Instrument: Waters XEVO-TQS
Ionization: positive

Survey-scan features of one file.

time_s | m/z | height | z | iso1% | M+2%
894 | 140.154 | 3.1e7 | - | - | -
894 | 139.898 | 3.1e7 | - | - | -
894 | 148.607 | 3.0e7 | - | - | -
894 | 140.090 | 3.0e7 | - | - | -
894 | 140.282 | 2.9e7 | - | - | -
894 | 157.445 | 2.9e7 | - | - | -
894 | 680.624 | 2.9e7 | - | - | -
894 | 139.834 | 2.8e7 | - | - | -
894 | 131.124 | 2.6e7 | - | - | -
894 | 117.675 | 2.6e7 | - | - | -
894 | 131.188 | 2.5e7 | - | - | -
894 | 131.060 | 2.5e7 | - | - | -
894 | 55.360 | 2.4e7 | - | - | -
894 | 148.543 | 2.4e7 | - | - | -
894 | 117.611 | 2.4e7 | - | - | -
894 | 680.688 | 2.3e7 | - | - | -
894 | 121.966 | 2.3e7 | - | - | -
894 | 131.252 | 2.3e7 | - | - | -
894 | 118.380 | 2.3e7 | - | - | -
894 | 121.902 | 2.3e7 | - | - | -
895 | 339.240 | 5.8e7 | - | - | -
895 | 339.368 | 5.8e7 | - | - | -
895 | 95.132 | 5.6e7 | - | - | -
895 | 339.048 | 5.6e7 | - | - | -
895 | 93.019 | 5.6e7 | - | - | -
895 | 339.176 | 5.5e7 | - | - | -
895 | 338.920 | 5.2e7 | - | - | -
895 | 55.040 | 4.9e7 | - | - | -
895 | 241.270 | 4.7e7 | - | - | -
895 | 405.190 | 4.7e7 | - | - | -
895 | 199.070 | 4.7e7 | - | - | -
895 | 92.699 | 4.6e7 | - | - | -
895 | 199.198 | 4.5e7 | - | - | -
895 | 157.189 | 4.4e7 | - | - | -
895 | 199.326 | 4.4e7 | - | - | -
895 | 405.447 | 4.3e7 | - | - | -
895 | 157.317 | 4.3e7 | - | - | -
895 | 404.870 | 4.2e7 | - | - | -
895 | 240.885 | 4.1e7 | - | - | -
895 | 156.804 | 4.0e7 | - | - | -
895 | 94.620 | 3.8e7 | - | - | -
895 | 157.381 | 3.7e7 | - | - | -
895 | 92.634 | 3.7e7 | - | - | -
895 | 156.676 | 3.6e7 | - | - | -
895 | 110.887 | 3.6e7 | - | - | -
895 | 111.335 | 3.4e7 | - | - | -
895 | 405.575 | 3.3e7 | - | - | -
895 | 680.175 | 3.3e7 | - | - | -
895 | 680.239 | 3.3e7 | - | - | -
895 | 91.097 | 3.2e7 | - | - | -
895 | 95.388 | 3.1e7 | - | - | -
895 | 54.592 | 3.0e7 | - | - | -
895 | 156.612 | 3.0e7 | - | - | -
895 | 66.824 | 2.8e7 | - | - | -
895 | 66.760 | 2.7e7 | - | - | -
895 | 167.179 | 2.5e7 | - | - | -
895 | 94.556 | 2.5e7 | - | - | -
895 | 167.115 | 2.4e7 | - | - | -
895 | 122.222 | 2.4e7 | - | - | -
895 | 167.051 | 2.4e7 | - | - | -
895 | 358.769 | 2.3e7 | - | - | -
895 | 107.172 | 2.3e7 | - | - | -
895 | 130.932 | 2.2e7 | - | - | -
895 | 271.110 | 2.2e7 | - | - | -
895 | 122.286 | 2.0e7 | - | - | -
896 | 92.891 | 6.0e7 | - | - | -
896 | 93.147 | 6.0e7 | - | - | -
896 | 95.068 | 5.9e7 | - | - | -
896 | 93.083 | 5.8e7 | - | - | -
896 | 93.211 | 5.8e7 | - | - | -
896 | 95.196 | 5.7e7 | - | - | -
896 | 95.004 | 5.6e7 | - | - | -
896 | 94.812 | 5.5e7 | - | - | -
896 | 338.984 | 5.5e7 | - | - | -
896 | 94.876 | 5.4e7 | - | - | -
896 | 92.763 | 5.3e7 | - | - | -
896 | 95.260 | 5.2e7 | - | - | -
896 | 93.275 | 5.2e7 | - | - | -
896 | 80.594 | 5.1e7 | - | - | -
896 | 92.827 | 5.1e7 | - | - | -
896 | 184.597 | 5.1e7 | - | - | -
896 | 94.748 | 4.9e7 | - | - | -
896 | 95.324 | 4.8e7 | - | - | -
896 | 241.206 | 4.8e7 | - | - | -
896 | 199.134 | 4.8e7 | - | - | -
896 | 94.684 | 4.7e7 | - | - | -
896 | 241.334 | 4.7e7 | - | - | -
896 | 241.398 | 4.7e7 | - | - | -
896 | 241.014 | 4.7e7 | - | - | -
896 | 157.125 | 4.6e7 | - | - | -
896 | 339.432 | 4.6e7 | - | - | -
896 | 339.496 | 4.6e7 | - | - | -
896 | 240.950 | 4.5e7 | - | - | -
896 | 157.060 | 4.5e7 | - | - | -
896 | 83.092 | 4.4e7 | - | - | -
896 | 111.143 | 4.2e7 | - | - | -
896 | 139.577 | 4.1e7 | - | - | -
896 | 83.028 | 4.1e7 | - | - | -
896 | 157.253 | 4.0e7 | - | - | -
896 | 185.494 | 4.0e7 | - | - | -
